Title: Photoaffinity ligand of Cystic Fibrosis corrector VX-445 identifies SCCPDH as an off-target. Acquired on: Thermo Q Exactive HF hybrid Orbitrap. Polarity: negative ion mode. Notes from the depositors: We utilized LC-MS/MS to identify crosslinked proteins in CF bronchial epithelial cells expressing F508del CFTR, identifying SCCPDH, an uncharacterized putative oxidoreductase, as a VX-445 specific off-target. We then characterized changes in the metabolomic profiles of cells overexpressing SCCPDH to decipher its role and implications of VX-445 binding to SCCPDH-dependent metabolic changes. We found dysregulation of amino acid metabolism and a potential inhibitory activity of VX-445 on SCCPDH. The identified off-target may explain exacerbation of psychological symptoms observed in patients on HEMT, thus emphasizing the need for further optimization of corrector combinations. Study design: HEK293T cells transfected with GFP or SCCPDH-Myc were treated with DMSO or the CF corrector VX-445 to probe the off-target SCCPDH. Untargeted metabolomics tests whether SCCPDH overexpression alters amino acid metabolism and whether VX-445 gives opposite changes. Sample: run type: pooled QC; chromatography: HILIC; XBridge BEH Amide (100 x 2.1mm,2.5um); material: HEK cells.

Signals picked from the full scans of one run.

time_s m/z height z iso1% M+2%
73 269.212 3.6e4 - - -
73 208.098 3.1e4 - - -
73 345.032 3.0e4 - - -
73 166.040 2.9e4 - - -
73 170.028 9.5e4 - - -
73 241.056 3.1e4 - - -
74 239.129 6.6e4 - - -
74 297.244 5.9e4 - - -
74 171.831 5.4e4 - - -
74 155.143 4.0e4 - - -
74 295.155 3.2e4 - - -
74 447.064 1.1e5 1 37 30
74 553.251 7.2e4 1 36 -
74 247.044 5.6e4 - - -
74 249.150 4.6e4 - - -
74 240.058 4.3e4 - - -
74 293.050 3.9e4 - - -
74 627.288 3.4e4 - - -
74 283.264 3.1e4 - - -
74 311.223 3.1e4 - - -
74 565.287 2.9e4 - - -
74 309.174 1.5e5 - - -
74 257.819 1.3e5 - - -
74 479.214 1.0e5 - - -
74 167.836 9.0e4 - - -
74 279.164 7.0e4 - - -
74 299.259 4.6e4 - - -
74 225.007 4.5e4 - - -
74 255.197 4.3e4 - - -
74 223.134 3.0e4 - - -
74 353.215 2.9e4 - - -
75 255.822 1.4e5 - - -
75 297.047 1.3e5 - - -
75 465.198 5.2e4 - - -
75 207.139 4.7e4 - - -
75 283.192 3.7e4 - - -
75 271.228 3.6e4 - - -
75 327.254 2.9e4 - - -
75 417.211 1.5e5 1 23 -
75 353.200 7.6e4 - - -
75 313.239 4.0e4 - - -
75 381.231 3.6e4 - - -
75 435.008 3.5e4 - - -
75 298.047 3.3e4 - - -
75 437.203 3.2e4 - - -
75 373.045 2.1e5 1 27 -
75 391.161 9.3e4 - - -
75 283.080 6.3e4 - - -
75 436.191 5.3e4 - - -
75 285.207 4.2e4 - - -
75 162.998 3.6e4 - - -
75 294.983 3.1e4 - - -
75 406.997 3.0e4 - - -
75 583.297 3.0e4 - - -
75 162.838 2.8e4 - - -
76 463.219 2.0e5 1 27 -
76 389.182 1.0e5 - - -
76 423.188 5.3e4 - - -
76 505.266 5.0e4 - - -
76 259.816 4.7e4 - - -
76 397.226 4.4e4 - - -
76 549.256 3.3e4 - - -
76 525.255 3.2e4 - - -
76 183.011 3.1e4 - - -
76 519.245 3.0e4 - - -
76 432.994 2.8e4 - - -
76 537.256 1.4e5 1 27 -
76 213.149 7.9e4 - - -
76 449.203 6.2e4 - - -
76 611.293 5.6e4 - - -
76 491.214 4.3e4 - - -
76 595.298 4.3e4 - - -
76 451.219 4.2e4 - - -
76 431.193 3.9e4 - - -
76 386.990 3.9e4 - - -
76 447.187 3.5e4 - - -
76 209.154 3.4e4 - - -
76 565.251 3.3e4 - - -
76 505.230 2.9e4 - - -
76 243.196 2.9e4 - - -
76 474.008 2.8e4 - - -
77 435.187 2.4e5 - - -
77 405.177 4.6e4 - - -
77 433.208 4.5e4 - - -
77 269.176 4.2e4 - - -
77 461.203 3.7e4 - - -
77 507.029 3.3e4 - - -
77 472.011 3.2e4 - - -
77 345.119 3.0e4 - - -
77 461.240 2.8e4 - - -
77 419.193 1.4e5 1 24 -
77 243.160 1.3e5 1 16 -
77 447.224 1.1e5 1 23 -
77 403.197 9.2e4 1 20 -
77 241.144 8.9e4 - - -
77 509.224 8.5e4 - - -
77 521.261 8.3e4 1 34 -
77 253.145 8.2e4 - - -
77 373.187 7.1e4 - - -
77 435.223 6.8e4 - - -
77 509.260 6.2e4 - - -
77 403.161 5.3e4 - - -
77 451.182 4.4e4 - - -
77 475.219 4.4e4 - - -
77 433.172 3.9e4 - - -
77 201.802 3.6e4 - - -
77 401.182 3.0e4 - - -
77 167.107 3.0e4 - - -
77 116.928 1.8e5 - - -
77 493.230 7.2e4 1 27 -
77 477.235 6.6e4 - - -
77 188.997 3.9e4 - - -
77 419.229 3.8e4 - - -
77 315.137 3.6e4 - - -
77 255.160 3.6e4 - - -
77 193.087 3.5e4 - - -
77 493.265 3.2e4 - - -
77 501.000 3.0e4 - - -
77 533.006 3.0e4 - - -
77 685.330 3.0e4 - - -
77 199.805 1.8e5 - - -
77 375.166 7.8e4 - - -
77 215.165 6.9e4 - - -
77 243.124 6.7e4 - - -
77 377.146 6.6e4 - - -
77 113.060 5.9e4 - - -
77 199.134 3.7e4 - - -
77 244.985 3.6e4 - - -
77 257.176 3.6e4 - - -
77 387.166 3.3e4 - - -
77 579.303 3.3e4 - - -
77 299.186 3.2e4 - - -
78 185.118 4.0e4 - - -
78 271.192 3.7e4 - - -
78 551.271 3.2e4 - - -
78 507.245 3.0e4 - - -
78 97.066 6.5e4 - - -
78 270.208 6.0e4 - - -
78 315.182 4.4e4 - - -
78 359.171 4.3e4 - - -
78 417.177 3.8e4 - - -
78 323.170 3.6e4 - - -
78 417.018 3.4e4 - - -
78 497.224 3.0e4 - - -
78 151.039 3.0e4 - - -
78 192.066 2.8e4 - - -
78 171.102 2.2e5 - - -
78 219.030 1.5e5 - - -
78 169.833 1.1e5 - - -
78 361.151 1.0e5 - - -
78 211.097 9.7e4 - - -
78 229.144 7.7e4 - - -
78 183.004 5.5e4 - - -
78 241.039 5.2e4 - - -
78 194.988 4.6e4 - - -
78 309.154 4.6e4 - - -
78 111.044 4.5e4 - - -
78 363.166 4.4e4 - - -
78 139.076 4.1e4 - - -
78 445.012 3.8e4 - - -
78 201.149 3.7e4 - - -
78 153.091 3.4e4 - - -
78 285.134 3.4e4 - - -
78 377.182 3.2e4 - - -
78 283.155 3.1e4 - - -
78 375.203 3.0e4 - - -
78 357.192 2.8e4 - - -
79 187.007 1.3e5 - - -
79 99.045 1.2e5 - - -
79 93.009 7.2e4 - - -
79 335.135 7.0e4 - - -
79 239.092 7.0e4 - - -
79 144.045 4.7e4 - - -
79 505.012 4.5e4 - - -
79 373.151 3.8e4 - - -
79 321.119 3.8e4 - - -
79 188.986 3.7e4 - - -
79 341.161 3.3e4 - - -
79 269.005 3.0e4 - - -
79 283.137 3.0e4 - - -
79 301.024 2.9e4 - - -
79 121.029 1.4e5 - - -
79 215.092 1.3e5 - - -
79 347.135 7.9e4 - - -
79 300.026 4.5e4 - - -
79 287.150 3.8e4 - - -
79 135.044 3.8e4 - - -
79 287.045 3.2e4 - - -
79 211.134 3.1e4 - - -
79 503.016 2.9e4 - - -
79 299.026 2.2e5 - - -
79 215.129 1.1e5 - - -
79 227.129 6.9e4 - - -
79 283.111 6.8e4 - - -
79 431.229 5.1e4 - - -
79 349.151 4.8e4 - - -
79 421.172 3.5e4 - - -
79 301.166 3.4e4 - - -
79 335.014 3.3e4 - - -
79 302.990 3.0e4 - - -
